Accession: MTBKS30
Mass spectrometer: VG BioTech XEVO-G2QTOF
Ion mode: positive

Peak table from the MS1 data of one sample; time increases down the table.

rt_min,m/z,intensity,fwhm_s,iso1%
11.42,611.311,6.4e2,4,-
11.42,652.268,9.0e2,1,-
11.42,605.273,5.9e2,4,-
11.45,1243.561,6.2e2,2,54
11.45,1243.593,6.7e2,2,-
11.45,607.228,8.2e2,1,-
11.45,623.289,1.2e3,2,-
11.45,676.274,7.6e2,2,-
11.45,677.260,6.6e2,2,-
11.46,338.340,6.2e2,4,-
11.46,640.286,6.9e2,1,-
11.46,593.282,7.4e2,3,50
11.47,621.266,7.2e2,1,-
11.47,225.167,1.5e3,9,-
11.47,153.138,6.4e2,1,-
11.47,158.117,5.8e2,7,-
11.48,655.272,7.7e2,1,-
11.48,240.154,6.6e2,1,-
11.48,281.295,1.2e3,4,23
11.48,284.295,9.2e2,3,-
11.48,593.283,7.0e2,1,-
11.48,621.276,6.8e2,3,-
11.49,128.106,1.9e3,26,-
11.49,579.262,1.2e3,3,-
11.49,897.580,8.5e2,1,-
11.49,579.256,1.0e3,1,-
11.49,430.241,8.3e2,2,-
11.49,654.298,1.8e3,2,-
11.49,617.220,6.7e2,2,-
11.50,245.116,9.5e2,3,-
11.50,279.161,7.0e2,1,-
11.50,512.300,7.2e2,5,41
11.50,593.266,6.4e2,1,-
11.50,167.035,6.2e2,2,-
11.50,985.633,7.9e2,3,-
11.50,158.115,5.9e2,1,-
11.51,942.646,8.2e2,1,-
11.51,149.022,1.8e3,3,-
11.51,167.033,6.3e2,3,-
11.51,336.325,1.1e3,2,-
11.51,240.158,7.1e2,5,-
11.51,392.286,1.2e3,2,-
11.51,279.160,8.5e2,1,-
11.51,490.289,8.2e2,4,49
11.52,985.646,7.9e2,2,-
11.52,941.616,2.0e3,6,51
11.52,593.274,8.8e2,4,-
11.52,130.159,6.5e2,3,-
11.53,788.604,6.1e2,1,-
11.53,525.227,7.2e2,2,-
11.53,744.579,6.6e2,1,-
11.53,226.179,1.2e3,12,-
11.54,898.592,1.3e3,6,-
11.54,593.264,5.9e2,1,-
11.54,240.161,5.7e2,1,-
11.54,245.119,6.9e2,1,-
11.54,621.271,5.9e2,1,-
11.55,941.606,1.5e3,1,-
11.56,700.558,9.3e2,5,-
11.56,289.141,5.9e2,1,-
11.56,810.564,5.7e2,1,-
11.56,766.517,1.3e3,3,-
11.56,678.463,1.1e3,5,-
11.56,656.533,9.6e2,2,33
11.56,722.491,1.1e3,5,25
11.56,609.291,7.6e2,1,-
11.56,589.396,6.4e2,1,-
11.56,645.244,1.2e3,3,-
11.56,429.236,8.2e2,1,-
11.56,240.159,7.6e2,3,-
11.56,744.583,7.4e2,4,-
11.57,634.432,7.7e2,6,-
11.57,854.570,1.3e3,4,-
11.57,568.475,6.5e2,1,-
11.57,899.597,5.7e2,2,-
11.57,512.304,6.3e2,3,-
11.57,608.314,6.3e2,1,-
11.58,612.504,1.1e3,4,-
11.58,568.482,8.3e2,3,33
11.59,766.509,1.0e3,0,-
11.59,942.618,5.7e2,2,-
11.59,656.535,8.8e2,1,47
11.59,766.527,8.3e2,2,-
11.59,767.516,6.1e2,3,-
11.59,898.592,1.0e3,1,-
11.60,545.380,1.6e3,5,37
11.60,941.616,1.3e3,3,-
11.60,608.295,1.9e3,3,-
11.60,656.531,8.7e2,1,-
11.60,289.139,6.5e2,3,-
11.61,501.353,1.4e3,3,-
11.61,457.329,1.1e3,2,33
11.61,810.537,9.0e2,3,-
11.61,897.606,1.1e3,1,-
11.61,678.471,8.3e2,1,-
11.62,897.576,1.0e3,2,-
11.62,645.253,8.0e2,2,-
11.62,941.595,6.1e2,1,-
11.62,413.302,6.7e2,4,-
11.62,645.240,6.6e2,1,-
11.62,490.289,6.1e2,1,-
11.63,457.334,1.1e3,1,-
11.63,786.446,6.5e2,1,-
11.63,898.587,6.6e2,2,-
11.64,645.237,5.8e2,1,39
11.64,677.445,7.0e2,1,-
11.64,589.412,8.8e2,1,-
11.65,721.494,9.9e2,2,-
11.65,104.107,8.5e2,14,-
11.65,941.632,8.0e2,5,-
11.65,240.161,7.3e2,1,-
11.65,545.396,6.0e2,1,-
11.65,854.555,6.0e2,1,-
11.65,158.117,8.5e2,1,-
11.67,897.602,7.6e2,1,-
11.67,240.161,5.8e2,0,-
11.67,245.115,1.3e3,6,-
11.68,765.502,9.0e2,1,-
11.68,501.357,6.6e2,2,-
11.68,419.314,6.4e2,3,-
11.68,289.139,6.1e2,2,-
11.68,853.546,5.9e2,2,-
11.69,721.492,8.1e2,2,-
11.69,809.548,5.8e2,1,-
11.69,226.182,8.5e2,1,-
11.69,633.436,7.9e2,2,-
11.69,645.249,8.7e2,4,38
11.70,158.116,6.6e2,5,-
11.70,525.227,8.7e2,2,25
11.70,225.168,1.3e3,11,-
11.70,853.561,8.6e2,1,-
11.70,809.536,8.5e2,1,-
11.70,897.586,7.6e2,2,41
11.70,765.513,6.9e2,1,-
11.70,525.220,6.9e2,1,-
11.71,608.294,1.2e3,4,-
11.71,153.138,6.2e2,10,-
11.72,226.179,9.2e2,2,-
11.72,240.161,5.8e2,1,-
11.72,419.317,7.0e2,1,-
11.73,809.526,6.2e2,0,-
11.73,525.232,6.7e2,1,-
11.73,457.269,6.1e2,1,-
11.73,240.159,6.7e2,4,13
11.74,226.176,8.6e2,1,-
11.74,525.227,7.9e2,2,-
11.75,226.179,1.0e3,1,18
11.75,593.270,5.9e2,0,-
11.77,608.298,5.8e2,1,-
11.78,607.290,1.5e3,3,-
11.80,607.277,5.9e2,1,-
11.80,608.299,5.7e2,2,-
11.81,525.226,6.6e2,1,-
11.81,226.175,6.3e2,1,-
11.82,607.295,1.4e3,2,-
11.82,158.118,5.8e2,5,-
11.83,637.410,6.9e2,5,29
11.83,226.179,1.1e3,3,-
11.83,200.165,5.8e2,1,-
11.84,226.182,9.2e2,2,-
11.84,240.158,6.2e2,5,-
11.85,607.308,8.2e2,2,-
11.85,525.228,5.7e2,1,-
11.86,787.445,7.1e2,1,-
11.86,814.497,2.0e3,3,48
11.87,815.494,7.3e2,2,-
11.88,525.233,6.1e2,1,-
11.88,787.435,5.7e2,1,-
11.88,226.180,9.4e2,2,-
11.91,226.182,1.1e3,2,-
11.91,607.293,1.2e3,3,-
11.92,226.177,7.9e2,1,-
11.93,607.303,7.4e2,1,-
11.94,289.142,6.6e2,5,-
11.97,504.307,6.8e2,8,-
11.97,925.607,7.8e2,2,-
11.97,705.494,6.2e2,1,-
11.97,838.580,6.5e2,4,-
11.97,526.317,5.9e2,5,-
11.97,970.652,5.7e2,4,-
11.98,969.650,8.2e2,5,-
11.98,226.179,9.6e2,8,-
11.99,793.549,1.3e3,2,-
11.99,925.639,9.7e2,1,54
11.99,705.506,6.8e2,1,-
11.99,837.569,1.1e3,5,-
12.00,881.597,1.5e3,3,-
12.00,617.440,5.8e2,0,-
12.00,245.115,1.1e3,19,16
12.00,881.582,8.1e2,1,-
12.00,882.600,5.8e2,5,-
12.01,705.484,8.6e2,2,-
12.01,793.526,6.6e2,1,-
12.01,969.655,7.9e2,1,-
12.01,793.561,6.3e2,1,-
12.01,661.466,9.6e2,2,-
12.02,749.516,1.1e3,3,-
12.02,617.439,8.4e2,3,31
12.02,925.625,8.8e2,1,-
12.03,607.297,7.4e2,5,-
12.03,573.410,6.5e2,1,-
12.03,793.544,9.9e2,3,-
12.04,837.568,9.4e2,3,55
12.04,925.629,8.2e2,2,50
12.04,882.597,6.1e2,2,33
12.04,661.465,9.8e2,0,33
12.04,525.224,6.2e2,4,35
12.05,925.611,6.1e2,1,-
12.05,881.594,6.8e2,2,-
12.05,617.449,7.3e2,1,-
12.05,573.420,5.9e2,2,-
12.05,837.579,8.1e2,1,-
12.06,661.468,7.8e2,1,36
12.06,617.438,5.7e2,2,-
12.07,226.180,9.9e2,4,-
12.07,705.494,7.5e2,1,-
12.07,607.291,7.2e2,1,-
12.07,925.617,6.3e2,1,-
12.08,153.139,6.3e2,3,-
12.11,153.135,6.3e2,1,-
12.12,465.339,1.4e3,1,-
12.12,607.301,5.7e2,2,-
12.12,171.149,5.8e2,2,-
12.13,225.166,7.9e2,2,-
12.13,465.334,1.1e3,1,-
12.13,85.076,2.0e3,45,-
12.13,607.292,6.5e2,3,-
12.14,289.141,7.4e2,5,-
12.15,153.137,7.0e2,2,-
12.15,465.334,9.7e2,1,-
12.16,465.341,7.8e2,1,-
12.17,245.115,1.0e3,11,-
12.18,607.285,6.3e2,1,-
12.18,289.143,5.8e2,1,-
12.19,102.128,1.3e3,37,-
12.19,465.333,7.2e2,2,-
12.22,144.980,7.6e2,2,-
12.22,607.296,6.3e2,1,-
12.23,225.171,9.6e2,1,-
12.24,153.139,6.4e2,1,-
12.27,85.076,1.8e3,37,-
12.28,226.175,7.4e2,1,-
12.29,226.180,8.5e2,3,-
12.29,226.177,7.5e2,1,11
12.29,153.138,6.2e2,16,-
12.30,289.140,6.4e2,3,-
12.31,607.296,5.8e2,2,-
12.35,225.167,9.5e2,8,-
12.35,226.181,8.8e2,5,-
12.40,225.166,8.3e2,2,-
12.41,225.169,1.0e3,1,-
12.46,559.096,6.6e2,3,-
12.46,557.086,9.0e2,3,-
12.49,557.097,1.2e3,7,-
12.49,226.179,1.0e3,4,-
12.52,104.108,5.8e2,1,-
12.52,225.168,9.3e2,6,-
12.53,289.142,6.2e2,3,-
12.54,225.166,1.1e3,2,-
12.59,225.168,1.4e3,6,-
12.59,200.165,6.4e2,5,-
12.59,146.980,1.3e3,5,-
12.60,130.159,7.3e2,5,-
12.60,226.180,1.2e3,7,-
12.60,153.139,1.0e3,6,-
12.60,236.962,6.1e2,1,-
12.60,240.159,7.8e2,2,-
12.61,240.163,5.8e2,3,-
12.61,289.142,7.6e2,7,-
12.61,104.106,1.2e3,3,-
12.61,112.087,8.8e2,6,-
12.64,153.136,6.7e2,1,-
12.65,240.158,5.7e2,1,-
12.66,104.107,1.2e3,4,-
12.68,225.168,9.7e2,3,-
12.72,146.981,5.9e2,1,-
12.73,143.126,6.0e2,3,-
12.74,245.116,8.5e2,3,-
12.74,226.181,5.7e2,4,-
12.75,124.087,5.7e2,2,-
12.75,245.112,7.6e2,1,-
12.75,225.169,6.3e2,1,-
12.76,335.198,5.7e2,1,-
12.76,104.107,7.2e2,2,-
12.77,284.911,1.1e3,0,-
12.77,251.136,6.7e2,1,-
12.77,158.118,1.2e3,1,-
12.77,354.933,1.1e3,1,-
12.77,251.141,5.8e2,1,-
12.78,145.953,1.9e3,0,-
12.78,975.545,1.4e3,1,59
12.78,335.077,1.0e3,1,-
12.78,485.107,1.0e3,1,-
12.78,121.065,9.4e2,1,-
12.78,110.009,9.2e2,1,-
12.78,455.131,8.2e2,1,-
12.78,463.162,7.8e2,1,-
12.78,125.973,6.7e2,0,-
12.78,99.511,6.1e2,0,-
12.78,138.056,6.0e2,1,-
12.78,142.086,1.0e3,1,-
12.78,351.070,9.8e2,0,-
12.78,337.090,9.1e2,1,-
12.78,203.565,8.7e2,1,-
12.78,881.404,6.5e2,1,-
12.78,411.097,6.4e2,1,21
12.78,353.088,5.9e2,1,-
12.78,116.071,5.7e2,1,-
12.78,445.051,1.5e3,1,-
12.78,224.989,1.1e3,1,-
12.78,608.292,8.3e2,2,-
12.78,313.906,7.7e2,1,-
12.78,487.229,6.8e2,1,-
12.78,145.049,5.9e2,1,-
12.79,178.991,1.1e3,2,-
12.79,302.899,8.9e2,1,-
12.79,127.040,8.2e2,1,-
12.79,343.925,7.1e2,1,-
12.79,220.538,8.6e2,1,-
12.79,163.038,7.5e2,2,-
12.79,200.025,6.2e2,1,-
12.79,399.044,6.0e2,1,-
12.79,130.050,1.1e3,2,-
12.79,445.046,9.9e2,2,27
12.79,148.060,9.4e2,2,-
12.79,236.994,6.0e2,1,-
12.79,153.959,5.9e2,2,-
12.79,225.197,5.7e2,2,-
12.79,94.045,1.8e3,1,-
12.79,497.259,6.3e2,2,59
12.79,113.102,5.9e2,2,-
12.80,181.988,1.1e3,2,-
12.80,291.889,1.1e3,1,-
12.80,187.980,8.6e2,1,-
12.80,145.955,1.5e3,2,-
12.80,91.007,7.4e2,1,-
12.80,141.958,1.1e3,1,-
12.80,293.887,7.6e2,1,-
12.80,143.979,6.6e2,1,-
12.80,109.521,6.1e2,2,-
12.80,92.502,5.9e2,1,-
12.80,131.533,1.7e3,2,-
12.80,195.993,1.3e3,5,21
12.80,114.016,1.0e3,2,-
12.80,176.953,7.3e2,2,-
12.80,89.506,6.3e2,1,-
12.80,156.990,2.0e3,3,-
12.80,182.985,1.7e3,2,-
12.80,115.964,1.3e3,2,-
12.80,99.512,8.5e2,2,-
12.80,337.275,7.0e2,1,33
12.80,167.012,6.5e2,2,-
12.80,91.009,5.7e2,1,-
12.80,158.986,8.9e2,2,-
12.80,174.957,8.5e2,2,-
12.81,201.977,1.0e3,2,-
12.81,187.984,7.6e2,1,-
12.81,154.967,6.3e2,3,-
12.81,102.034,6.2e2,1,-
12.81,132.531,8.0e2,2,-
12.82,145.951,7.5e2,1,-
12.83,256.916,5.9e2,2,-
12.85,91.504,8.5e2,1,-
12.86,165.983,8.0e2,4,-
12.87,158.003,1.4e3,3,-
12.88,126.971,1.3e3,2,-
12.88,130.008,8.4e2,4,-
12.88,167.999,8.8e2,3,22
12.88,149.988,8.2e2,3,-
12.89,174.956,8.9e2,1,-
12.89,172.959,6.4e2,1,-
12.92,256.914,9.0e2,1,-
12.94,282.911,1.3e3,4,-
12.94,254.911,6.0e2,1,-
12.94,165.981,6.0e2,4,-
12.96,241.884,1.5e3,5,-
12.96,169.977,9.5e2,4,-
12.97,184.985,9.3e2,8,-
13.00,98.512,5.8e2,3,-
13.00,89.506,1.5e3,9,-
13.01,110.521,6.7e2,5,-
13.02,154.990,2.0e3,9,8
13.04,169.976,1.0e3,4,-
13.10,154.966,6.3e2,4,-
13.10,156.965,5.7e2,9,-
13.11,169.975,1.0e3,3,-
13.11,159.966,5.7e2,1,-
13.11,171.992,1.2e3,15,-
13.12,169.978,7.5e2,1,-
13.14,199.987,6.8e2,7,-
13.16,159.964,5.8e2,5,-
13.17,169.977,7.8e2,2,-
13.18,182.963,6.1e2,3,-
13.19,186.956,1.9e3,29,-
13.20,169.976,7.3e2,2,-
13.25,159.966,6.2e2,4,-
13.32,169.977,5.9e2,6,-
13.33,128.950,1.4e3,20,-
13.36,184.985,6.2e2,5,-
13.44,139.963,6.1e2,3,-
